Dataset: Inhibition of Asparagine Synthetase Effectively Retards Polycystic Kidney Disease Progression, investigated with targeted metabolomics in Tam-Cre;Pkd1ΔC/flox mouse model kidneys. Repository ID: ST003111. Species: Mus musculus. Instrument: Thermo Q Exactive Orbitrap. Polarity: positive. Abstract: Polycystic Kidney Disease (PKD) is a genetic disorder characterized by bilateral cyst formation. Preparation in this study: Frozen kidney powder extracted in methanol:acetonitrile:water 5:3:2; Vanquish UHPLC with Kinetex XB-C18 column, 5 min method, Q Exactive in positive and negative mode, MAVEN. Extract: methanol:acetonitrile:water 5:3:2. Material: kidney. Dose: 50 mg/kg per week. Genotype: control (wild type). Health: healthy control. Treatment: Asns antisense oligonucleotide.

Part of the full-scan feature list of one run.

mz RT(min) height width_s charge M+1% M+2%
224.992 3.99 1.2e5 7 - - -
141.955 3.99 1.6e5 3 - - -
215.980 3.99 1.3e5 2 - - -
123.964 3.99 1.2e5 4 - - -
280.915 3.99 1.2e5 4 - - -
193.999 3.99 8.5e4 6 - - -
89.003 4.00 1.6e5 5 - - -
108.962 4.00 1.6e5 6 - - -
78.999 4.00 1.5e5 5 - - -
166.004 4.00 1.5e5 5 - - -
152.489 4.00 1.4e5 3 - - -
196.997 4.00 1.2e5 4 - - -
92.006 4.00 1.0e5 3 - - -
82.022 4.00 9.2e4 2 - - -
138.480 4.00 8.7e5 7 - - -
119.523 4.00 5.9e5 9 - - -
113.029 4.00 3.5e5 2 - - -
143.959 4.00 3.0e5 4 - - -
857.170 4.00 3.0e5 1 - - -
138.980 4.00 2.1e5 8 - - -
119.517 4.00 1.5e5 4 - - -
201.976 4.00 1.4e5 4 - - -
140.041 4.00 1.2e5 2 - - -
137.964 4.00 1.1e5 5 - - -
143.981 4.00 8.1e4 6 - - -
110.018 4.01 1.0e6 4 - - -
98.510 4.01 8.3e5 3 - - -
111.023 4.01 3.7e5 3 - - -
133.975 4.01 1.8e5 4 - - -
113.528 4.01 1.8e5 2 - - -
154.979 4.01 1.8e5 3 - - -
165.994 4.01 1.3e5 4 - - -
137.483 4.01 1.3e5 2 - - -
305.998 4.01 1.3e5 5 - - -
221.994 4.01 9.5e4 7 - - -
157.006 4.01 9.0e4 2 - - -
247.468 4.01 1.7e5 8 - - -
169.658 4.01 1.6e5 6 - - -
149.988 4.01 5.7e5 5 - - -
131.035 4.01 2.6e5 3 - - -
145.954 4.01 1.5e5 4 - - -
177.980 4.01 1.3e5 4 - - -
115.522 4.01 1.0e5 2 - - -
295.871 4.01 9.4e4 3 - - -
237.020 4.01 7.4e4 2 - - -
110.023 4.02 9.3e5 3 - - -
160.964 4.02 2.3e5 11 - - -
224.465 4.02 1.3e5 5 - - -
420.545 4.02 1.3e5 6 - - -
99.015 4.02 1.2e5 6 - - -
115.527 4.02 1.0e5 2 - - -
131.904 4.02 8.1e4 2 - - -
779.429 4.02 1.9e5 1 - - -
91.028 4.02 1.7e5 2 - - -
94.547 4.02 1.4e5 5 - - -
124.040 4.02 1.2e5 2 - - -
110.542 4.02 1.2e5 8 - - -
235.973 4.02 1.1e5 2 - - -
238.462 4.02 1.0e5 4 - - -
251.929 4.02 1.0e5 5 - - -
312.943 4.02 8.4e4 2 - - -
72.937 4.03 1.5e5 2 - - -
354.932 4.03 9.4e4 5 - - -
191.962 4.03 7.1e4 11 - - -
153.998 4.03 6.4e4 3 - - -
105.520 4.03 7.0e5 6 - - -
99.015 4.03 7.7e4 2 - - -
113.029 4.04 1.9e5 1 - - -
299.258 4.04 7.8e4 3 - - -
90.507 4.04 1.3e6 1 - - -
110.023 4.04 7.6e5 4 - - -
155.987 4.04 2.2e5 2 - - -
952.521 4.04 1.3e5 2 - - -
235.960 4.04 1.2e5 1 - - -
318.908 4.04 1.0e5 4 - - -
779.518 4.05 1.2e5 5 - - -
153.959 4.05 8.5e4 2 - - -
103.956 4.05 6.4e4 4 - - -
90.507 4.05 1.3e6 2 - - -
171.993 4.05 6.2e5 4 - - -
109.524 4.05 5.2e5 5 - - -
89.011 4.05 2.4e5 2 - - -
93.004 4.05 1.0e5 4 - - -
100.112 4.05 8.5e4 4 - - -
139.018 4.05 6.8e4 1 - - -
167.999 4.06 1.4e6 1 - - -
113.029 4.06 2.3e5 1 - - -
170.488 4.06 1.2e5 4 - - -
91.009 4.06 1.0e5 7 - - -
141.955 4.06 8.7e4 2 - - -
173.985 4.06 7.5e4 5 - - -
135.970 4.06 6.6e4 2 - - -
131.035 4.06 1.7e5 2 - - -
129.536 4.06 1.2e5 1 - - -
252.401 4.06 7.7e4 3 - - -
253.216 4.06 6.7e4 7 - - -
179.991 4.06 6.4e4 3 - - -
113.519 4.06 9.1e4 3 - - -
69.994 4.06 8.3e4 5 - - -
200.991 4.06 8.2e4 2 - - -
102.509 4.06 7.8e4 3 - - -
115.968 4.06 7.7e4 1 - - -
186.956 4.07 1.1e6 4 1 5 -
105.516 4.07 6.8e4 2 - - -
167.999 4.07 1.1e6 4 - - -
304.892 4.07 4.3e5 15 - - -
119.029 4.07 3.0e5 6 - - -
155.987 4.07 1.4e5 3 - - -
85.076 4.07 9.3e4 3 - - -
104.030 4.07 8.7e4 2 - - -
201.976 4.07 6.7e4 5 - - -
129.066 4.07 5.5e4 2 - - -
120.526 4.08 8.3e4 4 - - -
261.491 4.08 7.2e4 5 - - -
189.980 4.08 7.1e4 3 - - -
295.871 4.08 6.7e4 9 - - -
259.154 4.08 5.7e4 8 - - -
130.533 4.08 9.5e5 4 - - -
120.025 4.08 1.2e5 3 - - -
184.001 4.08 7.5e4 5 - - -
290.913 4.08 7.3e4 4 - - -
193.930 4.08 6.8e4 9 - - -
90.507 4.09 1.2e6 3 - - -
182.990 4.09 1.3e5 2 - - -
404.816 4.09 1.3e5 5 - - -
169.997 4.09 9.8e4 18 - - -
114.961 4.09 9.7e4 2 - - -
170.961 4.09 8.0e4 5 - - -
370.355 4.09 6.7e4 2 - - -
186.956 4.09 1.4e6 1 - - -
226.954 4.09 9.9e4 2 - - -
94.547 4.09 9.8e4 4 - - -
78.500 4.09 7.5e4 3 - - -
146.081 4.09 7.5e4 4 - - -
222.112 4.09 7.4e4 2 - - -
154.979 4.09 6.8e4 3 - - -
130.979 4.09 5.9e4 7 - - -
83.536 4.10 1.2e5 3 - - -
104.542 4.10 8.8e4 7 - - -
270.106 4.10 7.0e4 5 - - -
168.484 4.10 1.2e5 6 - - -
102.034 4.10 1.5e6 2 - - -
186.956 4.11 1.5e6 1 - - -
176.972 4.11 8.8e5 6 - - -
197.992 4.11 1.5e5 15 - - -
302.896 4.11 7.7e4 7 - - -
118.017 4.11 6.7e4 5 - - -
127.023 4.11 5.4e4 1 - - -
77.999 4.11 1.5e6 2 - - -
184.986 4.11 1.4e6 9 - - -
111.522 4.11 9.9e5 9 - - -
113.029 4.11 1.4e5 2 - - -
199.988 4.12 1.7e6 18 1 6 -
147.971 4.12 3.5e5 9 - - -
227.983 4.12 2.6e5 15 - - -
155.107 4.12 6.7e4 1 - - -
172.991 4.12 6.6e4 6 - - -
133.927 4.12 5.7e4 2 - - -
92.504 4.12 8.7e4 7 - - -
190.004 4.12 7.2e4 8 - - -
131.023 4.12 6.7e4 7 - - -
276.897 4.13 3.4e5 16 - - -
217.998 4.13 1.4e5 9 - - -
172.996 4.13 7.4e4 8 - - -
124.978 4.13 5.6e4 5 - - -
93.004 4.14 8.0e4 4 - - -
157.086 4.14 5.8e4 4 - - -
137.483 4.14 5.8e4 3 - - -
109.516 4.14 9.2e4 2 - - -
78.500 4.14 7.4e4 4 - - -
303.904 4.14 5.5e4 7 - - -
116.524 4.15 4.7e5 2 - - -
131.035 4.15 9.1e4 1 - - -
102.034 4.15 1.6e6 6 - - -
171.993 4.15 1.3e6 2 - - -
144.982 4.15 1.0e6 6 - - -
90.507 4.15 9.7e5 5 - - -
294.863 4.15 1.4e5 19 - - -
101.012 4.15 8.3e4 4 - - -
99.015 4.15 6.2e4 4 - - -
108.518 4.15 1.1e5 3 - - -
155.987 4.15 8.1e4 3 - - -
120.026 4.15 6.8e4 3 - - -
331.915 4.15 6.7e4 7 - - -
102.553 4.15 6.0e4 2 - - -
154.994 4.16 1.8e5 3 - - -
190.993 4.16 9.6e4 8 - - -
154.979 4.16 6.2e4 2 - - -
503.157 4.16 6.1e4 3 - - -
133.927 4.16 6.1e4 8 - - -
77.999 4.17 1.4e6 6 - - -
156.976 4.17 2.0e5 2 - - -
200.991 4.17 1.2e5 11 - - -
119.517 4.17 7.4e4 4 - - -
261.491 4.17 6.4e4 6 - - -
170.469 4.17 6.0e4 27 - - -
160.984 4.17 5.6e4 4 - - -
100.510 4.17 1.1e6 2 - - -
158.003 4.17 8.3e5 3 - - -
98.016 4.17 1.8e5 2 - - -
113.029 4.17 1.4e5 2 - - -
171.993 4.18 1.4e6 5 - - -
176.972 4.18 9.8e5 4 - - -
116.524 4.18 4.6e5 5 - - -
119.029 4.18 2.0e5 5 - - -
146.961 4.18 5.9e4 5 - - -
106.086 4.19 6.1e4 4 - - -
117.028 4.19 1.3e5 4 - - -
155.987 4.19 8.3e4 2 - - -
88.039 4.19 5.3e4 2 - - -
118.528 4.19 1.6e6 3 - - -
119.086 4.19 4.6e5 25 - - -
105.520 4.20 3.6e5 15 - - -
101.012 4.20 7.8e4 2 - - -
112.528 4.20 1.1e6 5 - - -
170.488 4.21 6.2e4 4 - - -
186.956 4.21 1.5e6 30 - - -
141.995 4.21 1.4e5 8 - - -
113.029 4.21 1.3e5 1 - - -
107.020 4.22 2.0e5 2 - - -
85.076 4.22 1.2e5 3 - - -
158.003 4.22 8.2e5 2 - - -
72.937 4.22 5.9e4 2 - - -
172.996 4.22 5.4e4 6 - - -
108.518 4.23 1.3e5 3 - - -
77.999 4.23 9.4e5 2 - - -
176.972 4.23 9.3e5 3 - - -
118.528 4.24 1.4e6 3 - - -
190.988 4.24 5.3e4 4 - - -
102.034 4.24 1.1e6 2 - - -
119.029 4.25 1.6e5 1 - - -
88.509 4.26 8.4e5 12 - - -
112.018 4.27 1.7e6 1 - - -
102.034 4.27 9.1e5 2 - - -
181.996 4.28 9.6e4 4 - - -
90.507 4.28 5.8e5 1 - - -
112.520 4.29 1.7e5 7 - - -
112.528 4.30 8.5e5 5 - - -
143.959 4.30 7.8e4 3 - - -
90.507 4.30 5.3e5 2 - - -
77.999 4.31 8.2e5 6 - - -
119.029 4.31 9.4e4 3 - - -
176.972 4.32 8.1e5 3 - - -
156.991 4.32 3.3e5 2 - - -
107.020 4.32 1.3e5 14 - - -
158.003 4.33 6.7e5 1 - - -
101.012 4.33 7.7e4 5 - - -
90.507 4.33 5.9e5 1 - - -
184.986 4.33 5.5e5 8 - - -
181.996 4.33 6.1e4 2 - - -
117.028 4.33 5.5e4 3 - - -
113.029 4.34 6.3e4 1 - - -
119.029 4.35 8.1e4 2 - - -
158.003 4.35 7.2e5 8 - - -
91.027 4.36 6.8e4 1 - - -
112.018 4.36 1.2e6 1 - - -
90.507 4.36 4.5e5 2 - - -
181.996 4.37 7.2e4 9 - - -
112.528 4.38 6.1e5 5 - - -
116.962 4.39 7.3e4 30 - - -
90.507 4.39 4.7e5 2 - - -
115.964 4.39 3.2e5 1 - - -
100.510 4.40 8.4e5 1 - - -
118.528 4.40 7.2e5 13 - - -
68.993 4.40 3.4e5 1 - - -
113.030 4.40 6.4e4 5 - - -
159.969 4.41 9.1e5 3 - - -
131.974 4.41 8.2e5 2 - - -
200.991 4.41 5.7e4 4 - - -
176.972 4.41 7.7e5 6 1 4 4
115.964 4.41 3.3e5 3 - - -
119.029 4.42 7.4e4 5 - - -
101.012 4.42 6.4e4 11 - - -
112.520 4.42 9.8e4 4 - - -
112.520 4.45 8.7e4 1 - - -
90.507 4.45 4.4e5 4 - - -
112.520 4.47 8.1e4 2 - - -
158.003 4.47 5.9e5 2 - - -
158.003 4.49 5.9e5 1 - - -
149.956 4.49 2.4e5 23 - - -
112.520 4.50 6.7e4 3 - - -
112.520 4.56 6.5e4 8 - - -
119.029 4.57 6.1e4 7 - - -
113.964 4.70 1.6e6 6 - - -
112.520 4.71 5.3e4 14 - - -
113.964 4.79 1.4e6 7 - - -
186.956 4.82 1.3e6 9 - - -
110.020 4.83 1.7e6 5 - - -
99.014 4.83 5.7e5 5 - - -
113.964 4.91 1.3e6 6 - - -
110.020 4.93 1.6e6 5 - - -
182.985 4.93 1.5e6 3 - - -
111.020 4.93 1.0e6 6 - - -
176.972 4.95 8.1e5 19 - - -
182.985 4.97 1.5e6 3 - - -
99.513 4.99 1.6e6 2 - - -
186.956 4.99 1.4e6 9 - - -
100.510 5.00 7.1e5 2 - - -
